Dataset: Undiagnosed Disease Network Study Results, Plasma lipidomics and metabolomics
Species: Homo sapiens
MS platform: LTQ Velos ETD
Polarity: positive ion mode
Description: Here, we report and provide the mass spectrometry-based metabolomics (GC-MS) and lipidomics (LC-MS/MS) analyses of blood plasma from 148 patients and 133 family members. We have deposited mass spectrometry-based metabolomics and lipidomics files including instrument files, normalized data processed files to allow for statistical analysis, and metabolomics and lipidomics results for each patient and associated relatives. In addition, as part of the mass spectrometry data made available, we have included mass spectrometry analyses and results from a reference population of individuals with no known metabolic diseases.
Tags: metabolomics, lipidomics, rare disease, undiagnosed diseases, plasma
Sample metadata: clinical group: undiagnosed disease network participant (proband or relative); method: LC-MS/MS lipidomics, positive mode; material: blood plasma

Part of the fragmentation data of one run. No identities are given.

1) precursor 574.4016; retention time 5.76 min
• 431.0994 → 30
• 485.3284 → 9
• 487.2790 → 100
• 488.9560 → 7
• 490.0450 → 6
• 493.0899 → 9
• 514.2223 → 13
• 515.0227 → 10
• 516.1286 → 12
• 517.1881 → 8
• 530.4495 → 6
• 555.6017 → 7
• 556.6048 → 24
• 557.3373 → 18

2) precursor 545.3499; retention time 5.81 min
• 185.1397 → 21
• 283.2328 → 18
• 285.1425 → 23
• 324.1470 → 19
• 460.2768 → 19
• 460.9781 → 24
• 463.1528 → 52
• 465.2468 → 36
• 483.1895 → 15
• 484.9854 → 39
• 487.1584 → 19
• 489.2710 → 31
• 526.5133 → 27
• 527.3761 → 100

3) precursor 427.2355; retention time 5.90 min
• 226.9311 → 10
• 269.2694 → 59
• 287.3043 → 9
• 299.2993 → 7
• 315.1333 → 22
• 341.9758 → 6
• 342.9505 → 8
• 345.0880 → 61
• 369.1756 → 50
• 383.3190 → 7
• 391.3375 → 13
• 408.3179 → 8
• 409.3534 → 100
• 410.2785 → 14

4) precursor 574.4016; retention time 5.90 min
• 319.1108 → 4
• 375.1716 → 100
• 431.2345 → 70
• 455.1859 → 8
• 487.2964 → 17

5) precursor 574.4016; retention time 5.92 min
• 419.2943 → 4
• 420.3608 → 7
• 431.1436 → 25
• 451.3219 → 14
• 452.4528 → 26
• 455.1750 → 4
• 487.2304 → 100
• 489.0092 → 5
• 493.0276 → 6
• 514.1829 → 4
• 516.2387 → 5
• 555.4623 → 4
• 556.4369 → 24
• 557.2820 → 14

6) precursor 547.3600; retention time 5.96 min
• 323.1418 → 22
• 455.2771 → 30
• 465.0035 → 25
• 475.4964 → 19
• 487.1681 → 50
• 488.2476 → 42
• 489.2961 → 49
• 503.4409 → 20
• 511.2779 → 13
• 515.3190 → 22
• 528.7167 → 54
• 529.5370 → 100
• 530.4135 → 91
• 538.5907 → 89

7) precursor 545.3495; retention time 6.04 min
• 184.1212 → 11
• 186.1611 → 8
• 399.3370 → 8
• 405.8432 → 4
• 445.4829 → 4
• 484.2746 → 11
• 485.1834 → 7
• 487.1088 → 10
• 489.1322 → 6
• 503.1017 → 12
• 509.2099 → 8
• 526.6341 → 70
• 527.4156 → 100
• 528.3814 → 5

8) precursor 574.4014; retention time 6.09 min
• 319.1094 → 4
• 375.1718 → 100
• 431.2350 → 73
• 487.2968 → 19

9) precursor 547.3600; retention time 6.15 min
• 231.0736 → 9
• 262.1936 → 14
• 431.1234 → 7
• 433.2737 → 7
• 435.4017 → 13
• 487.2376 → 100
• 488.2651 → 52
• 502.6128 → 15
• 511.2391 → 15
• 528.5602 → 43
• 529.3805 → 84
• 530.3725 → 37
• 532.1165 → 10
• 538.5419 → 10

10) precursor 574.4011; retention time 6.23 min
• 375.1706 → 4
• 431.1555 → 35
• 480.9532 → 6
• 487.2366 → 100
• 556.5242 → 6

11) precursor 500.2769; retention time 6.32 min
• 181.1085 → 4
• 359.2200 → 33
• 439.1897 → 4
• 441.2240 → 14
• 482.2469 → 100
• 483.2548 → 4

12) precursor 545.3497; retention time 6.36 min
• 183.9952 → 94
• 184.9867 → 22
• 484.1035 → 6
• 485.1741 → 8
• 526.2729 → 5
• 527.3090 → 100
• 536.6358 → 3
